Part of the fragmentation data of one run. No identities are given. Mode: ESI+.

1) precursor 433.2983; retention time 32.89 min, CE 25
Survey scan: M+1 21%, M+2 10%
393.2980 / 100%; 433.2988 / 81%; 229.0016 / 36%; 213.0062 / 17%; 214.9859 / 14%; 202.0777 / 10%; 267.0897 / 7%; 297.1000 / 5%;
197.0119 / 5%; 150.9320 / 4%; 305.8221 / 4%; 281.1058 / 4%; 125.9673 / 3%; 393.8521 / 3%

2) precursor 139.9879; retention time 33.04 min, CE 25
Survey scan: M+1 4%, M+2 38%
116.9719 / 100%; 57.9350 / 51%; 56.0528 / 40%; 57.0210 / 35%; 124.0276 / 32%; 117.1224 / 31%; 98.9107 / 31%

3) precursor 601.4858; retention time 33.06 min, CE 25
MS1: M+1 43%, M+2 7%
601.4854 / 100%; 229.0014 / 48%; 213.0065 / 16%; 214.9857 / 15%; 247.0121 / 14%; 197.0116 / 11%; 281.1057 / 10%; 252.0174 / 10%;
232.9964 / 9%; 267.0900 / 9%; 238.0013 / 5%; 297.1004 / 5%; 198.9908 / 5%; 283.0849 / 5%

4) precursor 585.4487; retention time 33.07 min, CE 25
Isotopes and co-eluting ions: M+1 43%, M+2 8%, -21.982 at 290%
585.4484 / 100%; 202.0777 / 5%; 307.8523 / 2%; 373.0688 / 2%; 124.0456 / 2%; 153.0781 / 2%

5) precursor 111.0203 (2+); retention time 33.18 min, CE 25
69.0448 / 100%; 97.0095 / 50%; 108.5175 / 35%; 115.9638 / 34%; 99.5121 / 33%; 111.0202 / 32%; 202.0777 / 27%; 133.9749 / 16%;
173.5439 / 15%; 106.0146 / 13%; 97.5084 / 10%; 88.5032 / 10%; 100.0110 / 10%; 156.9906 / 9%

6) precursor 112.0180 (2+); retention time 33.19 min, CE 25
202.0777 / 100%; 173.5431 / 68%; 186.0053 / 46%; 88.5033 / 45%; 115.9638 / 45%; 61.6816 / 42%; 59.1632 / 38%; 197.9401 / 35%;
216.0940 / 35%; 93.5368 / 34%; 95.8552 / 34%; 106.6722 / 34%; 97.0094 / 34%; 69.4089 / 33%

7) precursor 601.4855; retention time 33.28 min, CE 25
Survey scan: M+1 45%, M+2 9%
229.0017 / 100%; 202.0777 / 63%; 281.1056 / 45%; 297.1012 / 36%; 247.0118 / 32%; 283.0854 / 29%; 213.0066 / 28%; 232.9973 / 25%;
312.9489 / 22%; 215.0232 / 21%; 258.0185 / 20%; 81.0135 / 20%; 435.8686 / 20%; 240.8723 / 20%

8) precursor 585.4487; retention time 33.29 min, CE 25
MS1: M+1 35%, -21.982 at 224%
585.4482 / 100%; 202.0777 / 7%; 366.9284 / 2%; 402.0517 / 2%; 402.8224 / 2%; 89.0064 / 2%; 113.1421 / 2%; 153.9950 / 2%

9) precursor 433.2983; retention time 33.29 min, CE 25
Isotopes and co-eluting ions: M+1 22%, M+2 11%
393.2982 / 100%; 433.2991 / 63%; 229.0015 / 25%; 281.1058 / 21%; 267.0900 / 11%; 202.0777 / 11%; 213.0066 / 9%; 283.0853 / 8%;
299.0793 / 7%; 214.9852 / 6%; 150.9330 / 6%; 197.0119 / 6%; 297.1005 / 5%; 150.9417 / 5%

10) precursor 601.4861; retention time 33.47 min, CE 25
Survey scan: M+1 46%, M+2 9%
601.4858 / 100%; 229.0015 / 18%; 202.0777 / 7%; 281.1057 / 6%; 267.0896 / 5%; 213.0075 / 5%; 297.1010 / 3%; 283.0857 / 3%;
426.7175 / 3%; 421.3518 / 3%; 247.0131 / 3%; 100.0384 / 2%; 264.7682 / 2%

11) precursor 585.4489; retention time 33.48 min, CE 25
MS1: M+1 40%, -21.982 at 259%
585.4484 / 100%; 202.0777 / 9%; 529.3894 / 6%; 150.9378 / 6%; 150.9313 / 4%; 139.1391 / 3%; 267.8004 / 3%; 357.3094 / 3%;
568.8209 / 3%; 477.1616 / 3%

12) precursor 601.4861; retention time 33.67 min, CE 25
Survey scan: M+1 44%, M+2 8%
601.4858 / 100%; 229.0015 / 20%; 213.0066 / 10%; 281.1056 / 9%; 202.0777 / 8%; 214.9859 / 6%; 197.0117 / 6%; 283.0854 / 5%;
297.0996 / 5%; 247.0118 / 4%; 267.0897 / 3%; 328.7267 / 3%; 198.2397 / 2%

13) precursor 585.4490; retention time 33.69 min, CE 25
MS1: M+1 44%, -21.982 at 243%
585.4484 / 100%; 202.0777 / 8%; 529.3882 / 5%; 150.9333 / 4%; 232.8512 / 3%; 484.8512 / 3%; 177.2170 / 3%; 362.2495 / 3%;
559.9679 / 3%; 150.9420 / 3%; 150.9585 / 2%; 92.9784 / 2%; 232.8656 / 2%; 93.9749 / 2%

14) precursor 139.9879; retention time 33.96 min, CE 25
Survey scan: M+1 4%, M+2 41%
116.9718 / 100%; 81.7370 / 36%; 54.3103 / 30%; 115.9496 / 29%; 98.5609 / 29%; 80.0385 / 26%; 55.1302 / 24%

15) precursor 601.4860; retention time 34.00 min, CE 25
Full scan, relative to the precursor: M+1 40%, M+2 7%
229.0015 / 100%; 213.0065 / 37%; 214.9859 / 34%; 247.0121 / 31%; 197.0117 / 21%; 232.9964 / 20%; 267.0901 / 15%; 252.0174 / 14%;
281.1058 / 14%; 283.0847 / 12%; 198.9908 / 11%; 230.0016 / 9%; 299.0800 / 9%; 238.0019 / 7%

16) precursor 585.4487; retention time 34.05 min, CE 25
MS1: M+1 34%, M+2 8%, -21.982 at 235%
585.4493 / 100%; 202.0777 / 66%; 150.9341 / 33%; 299.7224 / 26%; 476.4136 / 23%; 150.9278 / 23%; 189.0305 / 22%; 236.9880 / 20%;
84.1157 / 19%; 394.0313 / 19%; 134.1145 / 18%

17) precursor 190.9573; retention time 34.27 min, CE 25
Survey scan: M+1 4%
108.9042 / 100%; 149.9306 / 39%; 167.9412 / 5%

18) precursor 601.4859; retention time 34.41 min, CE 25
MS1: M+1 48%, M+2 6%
229.0014 / 100%; 202.0777 / 45%; 213.0070 / 40%; 281.1057 / 35%; 247.0124 / 29%; 267.0898 / 21%; 299.0802 / 21%; 283.0853 / 19%;
197.0114 / 18%; 214.9857 / 18%; 297.1000 / 16%; 496.3792 / 14%; 424.4016 / 14%; 77.9224 / 14%

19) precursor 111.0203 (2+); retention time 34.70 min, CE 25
88.0043 / 100%; 115.9641 / 46%; 99.5122 / 28%; 97.0094 / 23%; 133.9747 / 17%; 69.0448 / 16%; 173.5480 / 15%; 202.0777 / 15%;
88.5032 / 15%; 116.9719 / 13%; 88.5061 / 6%; 141.6757 / 6%; 192.7178 / 5%; 104.5055 / 5%

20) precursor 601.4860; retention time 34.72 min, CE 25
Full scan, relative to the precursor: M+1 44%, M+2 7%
601.4855 / 100%; 229.0014 / 29%; 213.0065 / 11%; 247.0120 / 9%; 214.9858 / 9%; 281.1057 / 7%; 267.0901 / 7%; 197.0114 / 7%;
232.9962 / 6%; 283.0851 / 5%; 297.1002 / 4%; 198.9908 / 3%; 252.0175 / 3%; 299.0794 / 3%

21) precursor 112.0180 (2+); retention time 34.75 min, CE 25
173.5458 / 100%; 97.0096 / 84%; 98.0071 / 71%; 108.5176 / 63%; 115.9640 / 59%; 202.0777 / 46%; 109.5154 / 34%; 117.9595 / 22%;
100.0111 / 21%; 107.0123 / 21%; 100.5098 / 19%; 112.0181 / 19%; 66.9332 / 18%; 99.6233 / 18%

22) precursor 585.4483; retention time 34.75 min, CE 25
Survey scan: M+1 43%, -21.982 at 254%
202.0777 / 100%; 585.4507 / 64%; 270.2313 / 37%; 528.9488 / 36%; 329.9415 / 33%; 163.2004 / 32%; 488.4060 / 31%; 427.4180 / 30%

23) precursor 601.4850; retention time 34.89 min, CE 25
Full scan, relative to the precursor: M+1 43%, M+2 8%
601.4861 / 100%; 229.0014 / 87%; 213.0065 / 32%; 214.9858 / 23%; 247.0121 / 23%; 197.0116 / 17%; 252.0175 / 17%; 232.9964 / 15%;
281.1055 / 14%; 267.0900 / 14%; 198.9910 / 10%; 230.0015 / 10%; 283.0851 / 9%; 297.1005 / 8%

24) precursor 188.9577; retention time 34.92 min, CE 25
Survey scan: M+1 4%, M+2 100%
106.9045 / 100%; 147.9310 / 57%; 165.9417 / 12%; 121.9728 / 7%; 120.9648 / 4%; 150.9389 / 3%; 188.9577 / 2%; 150.9241 / 2%

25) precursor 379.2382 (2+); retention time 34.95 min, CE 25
315.1481 / 100%; 333.1588 / 51%; 338.1642 / 37%; 221.0332 / 21%; 203.0225 / 19%; 202.0777 / 13%; 316.1516 / 12%; 357.2212 / 9%;
356.2223 / 8%; 334.1612 / 7%; 346.2208 / 7%; 357.7255 / 7%; 358.2258 / 7%; 297.1375 / 7%

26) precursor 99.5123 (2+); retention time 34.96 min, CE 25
83.0854 / 100%; 55.0544 / 76%; 173.5441 / 67%; 74.9406 / 58%; 172.5358 / 56%; 57.5475 / 51%; 81.6279 / 51%; 188.1610 / 50%;
69.8396 / 46%; 54.0643 / 46%; 55.8760 / 45%

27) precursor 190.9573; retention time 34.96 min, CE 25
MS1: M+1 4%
108.9042 / 100%; 149.9306 / 44%; 167.9414 / 9%; 149.0233 / 4%; 106.9046 / 3%; 123.9725 / 3%; 126.9722 / 2%; 150.9460 / 2%

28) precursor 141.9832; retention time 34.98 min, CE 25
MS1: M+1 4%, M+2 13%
118.9672 / 100%; 59.9303 / 27%; 141.9832 / 13%; 79.0179 / 13%; 116.9718 / 10%; 100.9568 / 10%; 56.9648 / 6%; 70.0126 / 5%;
88.0234 / 5%; 57.9349 / 5%; 117.9750 / 5%; 128.9630 / 3%; 117.9795 / 3%; 139.9874 / 3%

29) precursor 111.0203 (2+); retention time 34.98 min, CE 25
97.0095 / 100%; 108.5175 / 50%; 115.9640 / 46%; 99.5121 / 38%; 133.9746 / 28%; 111.0202 / 25%; 106.0148 / 20%; 116.9718 / 15%;
88.5032 / 14%; 88.0043 / 13%; 100.0110 / 13%; 156.9906 / 10%; 138.9800 / 7%; 139.9877 / 4%

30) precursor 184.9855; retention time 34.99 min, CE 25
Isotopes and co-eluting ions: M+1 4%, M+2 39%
117.9796 / 100%; 120.9648 / 55%; 116.9718 / 55%; 143.9807 / 23%; 118.9672 / 17%; 161.9696 / 14%; 141.9832 / 10%; 119.9675 / 9%;
139.9877 / 7%; 140.9955 / 7%; 143.9588 / 7%; 99.9690 / 6%; 84.9597 / 6%; 98.9612 / 6%

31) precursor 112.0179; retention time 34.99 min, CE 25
97.0095 / 100%; 98.0072 / 76%; 106.0148 / 26%; 100.0111 / 20%; 88.0043 / 16%; 112.0179 / 15%; 107.0125 / 12%; 89.0020 / 11%;
57.9348 / 4%; 109.0192 / 4%; 102.9562 / 3%; 59.9303 / 2%; 110.0171 / 2%

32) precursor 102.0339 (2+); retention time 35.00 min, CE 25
88.0232 / 100%; 99.5311 / 49%; 56.9648 / 48%; 76.5152 / 45%; 60.0445 / 39%; 97.0284 / 20%; 85.5204 / 16%; 79.0179 / 13%;
111.0391 / 11%; 67.5099 / 8%; 90.5258 / 7%; 88.5249 / 4%; 102.0338 / 3%; 108.5365 / 3%

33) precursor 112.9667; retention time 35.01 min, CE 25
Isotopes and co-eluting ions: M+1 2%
89.0020 / 100%; 98.0072 / 26%; 90.0008 / 25%; 99.0060 / 8%; 59.9303 / 5%; 100.9568 / 4%; 79.9968 / 4%; 71.9403 / 2%;
101.0115 / 2%

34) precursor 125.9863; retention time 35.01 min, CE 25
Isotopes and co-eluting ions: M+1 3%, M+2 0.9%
84.9597 / 100%; 84.0443 / 37%; 92.0180 / 29%; 55.9190 / 27%; 76.9326 / 25%; 84.0412 / 25%

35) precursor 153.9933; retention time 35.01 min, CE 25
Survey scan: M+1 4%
89.0020 / 100%; 112.9667 / 36%; 71.9403 / 30%; 117.9594 / 29%; 98.0072 / 27%; 90.0008 / 22%; 112.0179 / 15%; 101.0114 / 14%;
135.9701 / 14%; 89.9508 / 11%; 130.9774 / 9%; 118.9673 / 8%; 119.9569 / 7%; 99.0059 / 7%

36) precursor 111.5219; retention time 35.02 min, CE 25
88.0042 / 100%; 89.0019 / 42%; 97.0095 / 28%; 98.0072 / 12%; 78.9990 / 5%; 100.0110 / 4%; 102.9562 / 3%; 57.9348 / 3%;
98.9613 / 2%

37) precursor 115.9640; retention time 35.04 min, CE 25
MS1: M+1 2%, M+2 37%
72.0808 / 100%; 55.0543 / 17%; 100.1121 / 9%; 90.0369 / 6%

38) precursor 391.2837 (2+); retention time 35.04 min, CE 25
149.0232 / 100%; 167.0339 / 21%; 338.7324 / 10%; 338.2314 / 9%; 350.2408 / 8%; 349.7393 / 7%; 329.2261 / 6%; 150.0266 / 6%;
329.7272 / 6%; 339.2330 / 4%; 330.2269 / 3%; 202.0777 / 3%; 279.1595 / 3%; 350.7395 / 2%

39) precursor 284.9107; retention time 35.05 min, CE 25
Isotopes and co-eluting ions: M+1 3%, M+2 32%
244.0116 / 100%; 261.8953 / 40%; 202.0777 / 37%; 233.8997 / 35%; 239.0055 / 24%; 238.8794 / 20%; 174.9890 / 18%; 228.2656 / 17%;
178.8469 / 14%; 112.9474 / 14%; 279.7331 / 14%; 185.9080 / 14%; 57.0493 / 13%; 153.0087 / 13%

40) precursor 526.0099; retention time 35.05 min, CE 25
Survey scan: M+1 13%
99.9869 / 100%; 479.9794 / 85%; 117.9974 / 47%; 461.9690 / 36%; 202.0777 / 17%; 484.9827 / 13%; 503.4306 / 12%; 480.9831 / 12%;
171.0139 / 10%; 502.9963 / 8%; 434.9091 / 7%; 239.1131 / 7%; 153.9949 / 6%; 72.0226 / 6%

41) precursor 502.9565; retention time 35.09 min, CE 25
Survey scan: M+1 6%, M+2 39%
202.0777 / 100%; 315.9358 / 38%; 368.2935 / 33%; 202.0941 / 33%; 165.9813 / 31%

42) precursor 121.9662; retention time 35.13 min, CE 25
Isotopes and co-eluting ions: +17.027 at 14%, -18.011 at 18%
79.0179 / 100%; 56.9648 / 45%; 70.0126 / 40%; 88.0232 / 26%; 61.0074 / 3%

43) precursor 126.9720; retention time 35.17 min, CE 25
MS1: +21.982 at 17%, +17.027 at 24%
108.0445 / 100%; 109.1448 / 66%; 117.0140 / 66%

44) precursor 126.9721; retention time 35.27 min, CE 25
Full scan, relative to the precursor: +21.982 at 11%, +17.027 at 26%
120.0236 / 100%; 108.0442 / 77%; 121.9978 / 74%; 97.0077 / 68%; 81.0698 / 68%; 66.9865 / 64%; 115.9883 / 64%; 84.9596 / 64%

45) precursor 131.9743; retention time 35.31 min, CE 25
88.0043 / 100%; 89.0020 / 40%; 115.9640 / 38%; 97.0096 / 22%; 117.9595 / 13%; 116.9719 / 10%; 98.0073 / 7%; 78.9991 / 6%;
111.0203 / 6%; 100.0139 / 4%; 118.9673 / 4%; 86.0965 / 3%; 112.0180 / 2%; 79.9968 / 2%

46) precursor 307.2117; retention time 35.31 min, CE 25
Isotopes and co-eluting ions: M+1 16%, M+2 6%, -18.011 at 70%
171.0139 / 100%; 202.0777 / 69%; 239.1122 / 50%; 307.2108 / 43%; 153.0034 / 40%; 115.0881 / 31%; 61.9873 / 28%; 294.0884 / 28%;
125.9757 / 27%; 192.0977 / 26%; 80.9153 / 26%; 150.9418 / 25%; 82.9620 / 24%; 65.0284 / 24%

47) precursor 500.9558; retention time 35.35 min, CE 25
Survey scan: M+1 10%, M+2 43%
202.0777 / 100%; 430.0399 / 37%; 211.2133 / 35%; 214.7827 / 34%; 72.8895 / 34%; 468.6567 / 31%; 83.0294 / 31%

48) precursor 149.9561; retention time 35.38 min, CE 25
126.9723 / 100%; 117.2005 / 67%; 114.0747 / 67%; 63.5079 / 64%; 59.5265 / 61%; 51.8225 / 59%

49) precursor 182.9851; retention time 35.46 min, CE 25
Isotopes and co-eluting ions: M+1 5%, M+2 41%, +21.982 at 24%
113.9636 / 100%; 118.9672 / 47%; 141.9584 / 25%; 131.9742 / 21%; 141.9832 / 18%; 159.9691 / 14%; 72.9371 / 6%; 56.9423 / 6%;
90.9477 / 5%; 100.9567 / 5%; 116.9718 / 5%; 126.9719 / 4%; 59.9303 / 3%; 154.9902 / 3%

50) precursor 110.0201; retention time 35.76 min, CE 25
87.0041 / 100%; 77.9989 / 34%; 90.9478 / 12%; 72.9372 / 8%; 86.0065 / 3%; 96.0094 / 3%

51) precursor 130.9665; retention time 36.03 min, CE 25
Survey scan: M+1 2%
87.0040 / 100%; 88.0042 / 88%; 113.9636 / 69%; 77.9988 / 35%; 115.9640 / 30%; 97.0095 / 21%; 116.9718 / 8%; 90.9477 / 6%;
96.0093 / 5%; 78.9990 / 5%; 72.9371 / 4%; 108.9582 / 3%; 111.0202 / 3%; 110.0200 / 2%

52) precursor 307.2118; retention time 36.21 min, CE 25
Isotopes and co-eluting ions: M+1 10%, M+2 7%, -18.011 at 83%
171.0139 / 100%; 239.1129 / 38%; 307.2117 / 35%; 153.0035 / 27%; 202.0777 / 22%; 289.2014 / 20%; 221.1022 / 17%; 223.1178 / 14%;
150.9340 / 13%; 172.0133 / 11%; 150.9272 / 11%; 155.0191 / 10%; 150.9403 / 9%; 290.2008 / 8%

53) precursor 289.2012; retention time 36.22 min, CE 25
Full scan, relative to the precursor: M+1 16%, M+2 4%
202.0777 / 100%; 173.5450 / 66%; 227.1999 / 57%; 180.6084 / 39%; 73.3362 / 37%; 108.5680 / 36%; 137.7235 / 36%; 76.6131 / 34%;
98.1046 / 33%; 74.1432 / 33%; 129.5986 / 32%; 207.5318 / 31%; 73.3172 / 29%

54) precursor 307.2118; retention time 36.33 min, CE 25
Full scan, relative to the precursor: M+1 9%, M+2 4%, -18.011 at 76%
171.0139 / 100%; 307.2123 / 45%; 239.1129 / 32%; 153.0032 / 21%; 155.0189 / 19%; 202.0777 / 19%; 221.1024 / 18%; 289.2010 / 13%;
172.0134 / 10%; 255.8809 / 8%; 292.3347 / 7%; 79.0640 / 6%; 303.2169 / 6%; 122.9179 / 6%

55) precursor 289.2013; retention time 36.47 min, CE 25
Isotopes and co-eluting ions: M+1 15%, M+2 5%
202.0777 / 100%; 150.9340 / 48%; 107.9438 / 38%; 151.0325 / 36%; 142.1591 / 35%; 267.0649 / 34%

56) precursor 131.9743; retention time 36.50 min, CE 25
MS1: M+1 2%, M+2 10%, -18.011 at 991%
88.0043 / 100%; 115.9640 / 40%; 89.0020 / 39%; 97.0095 / 30%; 86.0965 / 21%; 117.9594 / 15%; 116.9718 / 12%; 98.0072 / 9%;
78.9990 / 6%; 113.9637 / 5%; 87.0041 / 3%; 111.0203 / 3%; 90.9477 / 3%; 118.9672 / 3%

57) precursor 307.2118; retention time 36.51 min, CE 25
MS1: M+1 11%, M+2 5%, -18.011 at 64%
171.0139 / 100%; 307.2119 / 49%; 239.1130 / 38%; 153.0032 / 35%; 221.1021 / 24%; 155.0189 / 18%; 289.2020 / 17%; 202.0777 / 16%;
223.1178 / 11%; 150.9322 / 9%; 255.8807 / 8%; 240.1140 / 7%; 100.9546 / 6%; 69.9503 / 6%

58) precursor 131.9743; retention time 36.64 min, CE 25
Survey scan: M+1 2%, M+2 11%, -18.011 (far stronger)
97.0095 / 100%; 98.0072 / 40%; 115.9640 / 32%; 86.0964 / 25%; 106.0148 / 22%; 88.0043 / 12%; 116.9718 / 11%; 117.9594 / 11%;
111.0202 / 10%; 107.0125 / 9%; 113.9636 / 5%; 90.9477 / 4%; 112.0179 / 4%; 87.0040 / 3%

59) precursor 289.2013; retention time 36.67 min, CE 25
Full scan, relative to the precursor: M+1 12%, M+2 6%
202.0777 / 100%; 227.1999 / 53%; 171.0143 / 43%; 57.0702 / 39%

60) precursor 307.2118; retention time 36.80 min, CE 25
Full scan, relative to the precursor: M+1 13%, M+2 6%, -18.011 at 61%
171.0139 / 100%; 307.2119 / 51%; 239.1129 / 46%; 155.0190 / 14%; 223.1181 / 10%; 202.0777 / 8%; 172.0134 / 7%; 240.1137 / 6%;
153.0033 / 3%; 94.0030 / 3%; 90.0403 / 3%; 94.9113 / 3%; 277.9321 / 3%; 192.9469 / 3%

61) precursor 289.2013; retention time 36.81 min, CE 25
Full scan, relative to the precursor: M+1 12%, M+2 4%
202.0777 / 100%; 227.2011 / 68%; 150.9340 / 60%; 150.9405 / 46%; 57.0700 / 35%; 224.9783 / 31%

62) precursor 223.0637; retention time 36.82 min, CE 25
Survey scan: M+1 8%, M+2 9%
113.9636 / 100%; 141.9584 / 71%; 159.9691 / 40%; 155.9746 / 27%; 200.9724 / 20%; 131.9741 / 20%; 223.0636 / 19%; 177.9561 / 16%;
132.9586 / 11%; 156.9825 / 10%; 202.0777 / 10%; 137.9639 / 8%; 182.9615 / 8%; 138.0551 / 6%

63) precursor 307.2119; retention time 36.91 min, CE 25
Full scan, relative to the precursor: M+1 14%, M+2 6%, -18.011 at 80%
171.0139 / 100%; 307.2120 / 48%; 239.1129 / 42%; 155.0191 / 14%; 172.0134 / 8%; 223.1182 / 8%; 202.0777 / 7%; 240.1147 / 6%;
194.0296 / 5%; 242.8447 / 4%; 153.0031 / 3%; 185.1784 / 2%

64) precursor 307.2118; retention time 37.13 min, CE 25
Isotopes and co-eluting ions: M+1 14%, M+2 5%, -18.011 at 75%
171.0140 / 100%; 239.1129 / 35%; 307.2118 / 32%; 153.0034 / 31%; 221.1023 / 23%; 155.0190 / 19%; 289.2011 / 17%; 223.1180 / 11%;
172.0134 / 8%; 202.0777 / 8%; 240.1151 / 4%; 137.0084 / 3%; 222.1025 / 3%; 290.2037 / 3%

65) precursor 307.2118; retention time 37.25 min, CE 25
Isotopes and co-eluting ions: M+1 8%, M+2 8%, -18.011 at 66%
171.0139 / 100%; 239.1129 / 42%; 307.2118 / 39%; 153.0033 / 35%; 221.1024 / 23%; 289.2018 / 21%; 155.0190 / 18%; 223.1178 / 14%;
202.0777 / 8%; 172.0131 / 6%; 290.2046 / 5%; 137.0082 / 4%; 240.1144 / 3%; 184.1046 / 3%

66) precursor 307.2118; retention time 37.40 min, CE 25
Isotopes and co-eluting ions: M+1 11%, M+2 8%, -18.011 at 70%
171.0139 / 100%; 307.2119 / 49%; 239.1130 / 41%; 155.0191 / 16%; 223.1181 / 9%; 202.0777 / 6%; 240.1149 / 6%; 172.0137 / 6%;
194.0298 / 2%; 255.8816 / 2%; 212.1013 / 2%

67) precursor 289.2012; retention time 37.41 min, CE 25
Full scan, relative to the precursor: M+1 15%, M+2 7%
202.0777 / 100%; 171.0138 / 92%; 227.2005 / 55%; 129.9544 / 37%; 150.9364 / 32%

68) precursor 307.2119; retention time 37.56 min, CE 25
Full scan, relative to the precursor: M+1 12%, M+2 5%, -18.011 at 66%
171.0139 / 100%; 307.2117 / 51%; 239.1129 / 36%; 153.0034 / 25%; 221.1022 / 18%; 289.2014 / 18%; 155.0191 / 17%; 223.1179 / 10%;
202.0777 / 7%; 172.0137 / 7%; 290.2025 / 4%; 240.1154 / 4%; 255.8813 / 4%; 137.0084 / 3%

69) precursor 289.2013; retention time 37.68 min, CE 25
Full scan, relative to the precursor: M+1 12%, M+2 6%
202.0777 / 100%; 171.0138 / 76%; 227.2003 / 59%; 150.9097 / 55%; 150.9431 / 40%; 150.9519 / 40%; 150.9313 / 34%; 279.1518 / 33%;
131.1535 / 32%; 165.1160 / 32%; 93.8990 / 32%

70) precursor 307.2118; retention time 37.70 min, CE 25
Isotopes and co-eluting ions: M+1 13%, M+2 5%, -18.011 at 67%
171.0139 / 100%; 307.2118 / 53%; 239.1129 / 48%; 155.0192 / 17%; 223.1180 / 11%; 202.0777 / 6%; 240.1134 / 6%; 172.0136 / 6%;
153.0038 / 4%; 194.0301 / 3%; 115.9353 / 2%; 255.8797 / 2%; 271.0702 / 2%; 284.9553 / 2%

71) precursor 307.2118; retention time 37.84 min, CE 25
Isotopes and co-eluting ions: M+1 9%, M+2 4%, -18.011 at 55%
171.0139 / 100%; 307.2119 / 44%; 239.1128 / 43%; 153.0033 / 28%; 289.2012 / 25%; 155.0190 / 21%; 221.1023 / 21%; 223.1181 / 14%;
202.0777 / 6%; 172.0137 / 6%; 290.2039 / 5%; 240.1140 / 4%; 150.9387 / 3%; 289.0615 / 3%

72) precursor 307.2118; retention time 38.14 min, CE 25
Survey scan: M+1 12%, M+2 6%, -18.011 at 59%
171.0139 / 100%; 307.2117 / 38%; 239.1129 / 34%; 153.0033 / 32%; 155.0190 / 21%; 221.1023 / 20%; 289.2013 / 15%; 223.1180 / 9%;
172.0136 / 7%; 202.0777 / 6%; 290.2039 / 5%; 137.0084 / 5%; 240.1142 / 4%; 154.0029 / 3%

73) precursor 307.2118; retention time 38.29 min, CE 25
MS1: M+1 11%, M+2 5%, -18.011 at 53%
171.0139 / 100%; 239.1130 / 50%; 307.2118 / 49%; 155.0189 / 16%; 223.1180 / 9%; 172.0136 / 7%; 240.1138 / 6%; 202.0777 / 5%;
153.0031 / 3%; 156.0188 / 2%; 121.9719 / 2%; 125.8385 / 2%; 124.0783 / 2%

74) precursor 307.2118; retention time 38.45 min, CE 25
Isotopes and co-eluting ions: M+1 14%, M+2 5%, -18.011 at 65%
171.0139 / 100%; 239.1129 / 45%; 307.2122 / 42%; 155.0189 / 15%; 223.1179 / 9%; 240.1144 / 8%; 172.0138 / 6%; 202.0777 / 5%;
194.0298 / 4%; 156.0175 / 2%

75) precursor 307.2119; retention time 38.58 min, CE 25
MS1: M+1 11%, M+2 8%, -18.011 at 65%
171.0139 / 100%; 307.2118 / 48%; 239.1129 / 45%; 153.0034 / 31%; 221.1023 / 20%; 155.0190 / 18%; 289.2014 / 17%; 223.1181 / 11%;
172.0137 / 8%; 202.0777 / 6%; 137.0085 / 6%; 290.2036 / 4%; 255.8826 / 3%; 240.1136 / 3%

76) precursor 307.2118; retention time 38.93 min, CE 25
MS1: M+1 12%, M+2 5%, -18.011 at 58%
171.0139 / 100%; 307.2118 / 41%; 239.1128 / 35%; 153.0034 / 28%; 155.0191 / 19%; 289.2014 / 18%; 221.1026 / 17%; 172.0138 / 10%;
223.1182 / 10%; 137.0085 / 7%; 202.0777 / 6%; 290.2021 / 4%; 154.0028 / 3%; 155.0121 / 2%

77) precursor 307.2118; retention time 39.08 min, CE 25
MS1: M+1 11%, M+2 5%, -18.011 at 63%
171.0140 / 100%; 307.2118 / 47%; 239.1129 / 47%; 155.0191 / 19%; 223.1180 / 9%; 172.0137 / 8%; 240.1144 / 6%; 202.0777 / 5%

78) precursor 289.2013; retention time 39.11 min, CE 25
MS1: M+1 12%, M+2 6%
202.0777 / 100%; 171.0139 / 95%; 227.2002 / 62%; 239.1122 / 45%

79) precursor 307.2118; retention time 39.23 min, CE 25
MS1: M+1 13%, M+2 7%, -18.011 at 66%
171.0140 / 100%; 307.2117 / 43%; 239.1128 / 41%; 155.0190 / 13%; 223.1179 / 9%; 172.0139 / 7%; 202.0777 / 4%; 240.1140 / 4%;
153.0031 / 3%

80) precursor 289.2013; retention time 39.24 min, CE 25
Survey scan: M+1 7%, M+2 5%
202.0777 / 100%; 171.0141 / 96%; 227.2009 / 72%; 179.8668 / 39%; 207.1173 / 36%; 65.0102 / 33%; 63.8935 / 30%

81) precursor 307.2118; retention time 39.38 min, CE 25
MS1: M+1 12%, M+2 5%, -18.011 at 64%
171.0139 / 100%; 239.1128 / 46%; 307.2119 / 42%; 155.0190 / 18%; 223.1179 / 8%; 172.0136 / 7%; 240.1151 / 6%; 202.0777 / 4%;
153.0034 / 3%; 156.0184 / 2%; 255.8808 / 2%

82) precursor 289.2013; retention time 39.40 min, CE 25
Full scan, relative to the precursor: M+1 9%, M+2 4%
202.0777 / 100%; 171.0139 / 96%; 133.1584 / 35%; 227.2000 / 33%; 125.0958 / 32%

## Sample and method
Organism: Homo sapiens
MS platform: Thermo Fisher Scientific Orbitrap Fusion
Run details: material: breast milk; extract: methanol; clinical group: maternal vitamin D deficient (25-D <20 ng/mL); chromatography: Reversed phase; Phenomenex Luna C18 (100 mm x 1 mm, 3-micron, 100 angstrom Pore); sample source: Maternal Breast Milk MS Ionization
Data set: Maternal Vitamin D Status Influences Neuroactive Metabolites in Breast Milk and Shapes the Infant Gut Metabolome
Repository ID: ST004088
